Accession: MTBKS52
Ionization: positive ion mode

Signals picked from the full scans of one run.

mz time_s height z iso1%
102.092 1056 2.3e1 - -
513.515 1056 1.3e1 - -
642.588 1057 5.8e1 - -
385.297 1057 4.0e1 - -
371.284 1057 2.2e1 - -
629.570 1057 5.1e1 - -
430.925 1057 4.7e1 - -
362.938 1057 3.7e1 - -
357.261 1057 3.5e1 - -
689.676 1057 3.5e1 - -
401.944 1057 2.3e1 - -
782.730 1057 2.2e1 - -
326.878 1057 1.6e1 - -
365.902 1057 1.6e1 - -
700.668 1058 4.8e1 - -
684.642 1058 4.3e1 - -
669.625 1058 4.0e1 - -
542.574 1058 3.1e1 - -
498.899 1058 2.5e1 - -
504.452 1058 2.2e1 - -
135.005 1058 1.9e1 - -
645.604 1058 5.6e1 - -
565.549 1058 5.6e1 - -
599.538 1058 5.2e1 - -
738.732 1058 2.8e1 - -
628.584 1059 5.6e1 - -
588.552 1059 5.6e1 - -
586.528 1059 4.6e1 - -
242.925 1059 2.0e1 - -
527.536 1059 1.8e1 - -
605.907 1059 1.5e1 - -
520.490 1059 3.3e1 - -
518.467 1059 3.1e1 - -
551.534 1060 5.9e1 - -
720.732 1060 5.9e1 - -
760.764 1060 3.1e1 - -
556.460 1060 2.6e1 - -
514.542 1060 1.9e1 - -
536.515 1060 5.0e1 - -
498.514 1060 3.3e1 - -
653.700 1060 3.1e1 - -
726.685 1060 3.0e1 - -
424.383 1060 1.2e1 - -
732.715 1061 4.8e1 - -
555.582 1061 3.3e1 - -
519.465 1061 3.1e1 - -
242.934 1061 2.0e1 - -
716.689 1061 4.9e1 - -
559.502 1061 3.9e1 - -
489.356 1061 2.9e1 - -
313.245 1061 2.8e1 - -
720.545 1061 1.8e1 - -
326.891 1061 1.5e1 - -
663.661 1062 5.7e1 - -
665.676 1062 5.2e1 - -
561.512 1062 5.1e1 - -
532.483 1062 3.7e1 - -
583.607 1062 3.6e1 - -
663.478 1062 3.5e1 - -
719.556 1062 3.0e1 - -
528.542 1062 2.4e1 - -
614.560 1062 5.8e1 - -
573.514 1062 5.4e1 - -
599.550 1062 4.2e1 - -
313.240 1062 2.9e1 - -
705.552 1062 2.9e1 - -
529.455 1062 2.7e1 - -
659.620 1063 5.6e1 - -
534.492 1063 5.4e1 - -
533.477 1063 4.1e1 - -
473.359 1063 2.3e1 - -
479.438 1063 2.3e1 - -
763.641 1063 1.7e1 - -
665.645 1063 5.9e1 - -
672.648 1063 5.5e1 - -
553.548 1063 5.2e1 - -
615.562 1063 5.0e1 - -
510.506 1063 4.9e1 1 54
217.105 1063 2.4e1 - -
273.166 1063 2.2e1 - -
136.021 1063 1.4e1 - -
355.291 1063 1.3e1 - -
338.346 1064 5.7e1 - -
549.512 1064 5.3e1 - -
539.536 1064 5.2e1 - -
521.479 1064 3.7e1 - -
691.681 1064 3.6e1 - -
689.695 1064 3.2e1 - -
509.481 1064 3.0e1 - -
385.307 1064 2.9e1 - -
304.981 1064 2.7e1 - -
443.331 1064 2.2e1 - -
501.411 1064 2.0e1 - -
391.294 1064 1.9e1 - -
475.412 1064 1.7e1 - -
445.323 1064 3.3e1 - -
217.110 1064 2.9e1 - -
725.678 1064 2.3e1 - -
758.735 1064 2.3e1 - -
396.344 1064 1.5e1 - -
573.513 1065 5.1e1 - -
523.501 1065 4.4e1 - -
584.509 1065 3.8e1 - -
493.451 1065 2.4e1 - -
380.341 1065 1.7e1 - -
563.533 1066 5.9e1 - -
694.695 1066 5.8e1 - -
508.483 1066 4.6e1 - -
512.525 1066 3.8e1 - -
569.590 1066 3.8e1 - -
557.490 1066 3.6e1 - -
494.468 1066 3.3e1 - -
543.459 1066 3.3e1 - -
654.619 1066 4.5e1 - -
685.620 1066 3.9e1 - -
683.619 1066 3.0e1 - -
770.740 1066 2.4e1 - -
585.502 1067 4.4e1 - -
521.487 1067 3.7e1 - -
708.513 1067 2.7e1 - -
489.332 1067 1.7e1 - -
657.604 1067 5.4e1 - -
145.990 1067 3.5e1 - -
720.605 1067 2.1e1 - -
338.351 1068 5.6e1 - -
635.635 1068 5.4e1 - -
535.499 1068 4.8e1 - -
505.451 1068 3.5e1 - -
764.564 1068 2.9e1 - -
567.734 1069 1.7e1 - -
121.964 1069 5.0e1 - -
416.812 1069 4.7e1 - -
102.035 1069 4.4e1 - -
244.893 1070 4.7e1 - -
246.871 1070 3.7e1 - -
108.965 1070 2.5e1 - -
127.968 1070 2.4e1 - -
112.963 1071 5.7e1 - -
259.891 1071 5.4e1 - -
300.895 1071 5.2e1 - -
140.957 1071 4.9e1 - -
114.973 1071 4.4e1 - -
130.011 1071 2.0e1 - -
171.993 1072 3.9e1 - -
255.910 1072 1.8e1 - -
212.884 1073 2.3e1 - -
579.638 1073 1.4e1 - -
346.790 1073 1.1e1 - -
253.915 1073 5.9e1 - -
412.764 1073 2.5e1 - -
280.912 1073 1.7e1 - -
351.848 1073 1.4e1 - -
170.978 1073 1.3e1 - -
133.931 1074 3.9e1 - -
217.869 1074 2.7e1 - -
342.828 1074 2.2e1 - -
293.862 1074 5.0e1 - -
348.794 1074 2.2e1 - -
111.519 1074 1.9e1 - -
112.522 1074 1.4e1 - -
434.718 1075 2.6e1 - -
156.971 1075 4.7e1 - -
110.521 1075 3.8e1 - -
262.861 1075 3.0e1 - -
420.789 1075 2.7e1 - -
187.966 1076 1.9e1 - -
217.864 1076 1.9e1 - -
201.009 1077 5.4e1 - -
109.021 1077 1.7e1 - -
136.464 1077 1.4e1 - -
151.951 1077 1.3e1 - -
304.895 1077 4.2e1 - -
163.995 1077 1.9e1 - -
149.956 1078 5.1e1 - -
260.877 1078 4.8e1 - -
117.937 1078 3.2e1 - -
262.865 1078 3.0e1 - -
512.828 1078 4.4e1 - -
185.990 1078 2.8e1 - -
570.718 1078 1.3e1 - -
306.898 1078 1.2e1 - -
208.950 1078 9.1e0 - -
127.460 1079 1.7e1 - -
480.727 1079 3.4e1 - -
288.890 1079 1.6e1 - -
375.791 1079 1.4e1 - -
264.878 1079 1.1e1 - -
102.085 1079 8.4e0 - -
199.988 1080 2.3e1 - -
111.522 1080 9.0e0 - -
183.986 1080 2.6e1 - -
185.921 1080 1.3e1 - -
361.799 1081 1.6e1 - -
282.909 1081 1.3e1 - -
277.868 1081 1.3e1 - -
238.375 1081 1.2e1 - -
332.805 1081 1.1e1 - -
145.937 1081 4.5e1 - -
127.456 1081 2.0e1 - -
129.961 1081 1.6e1 - -
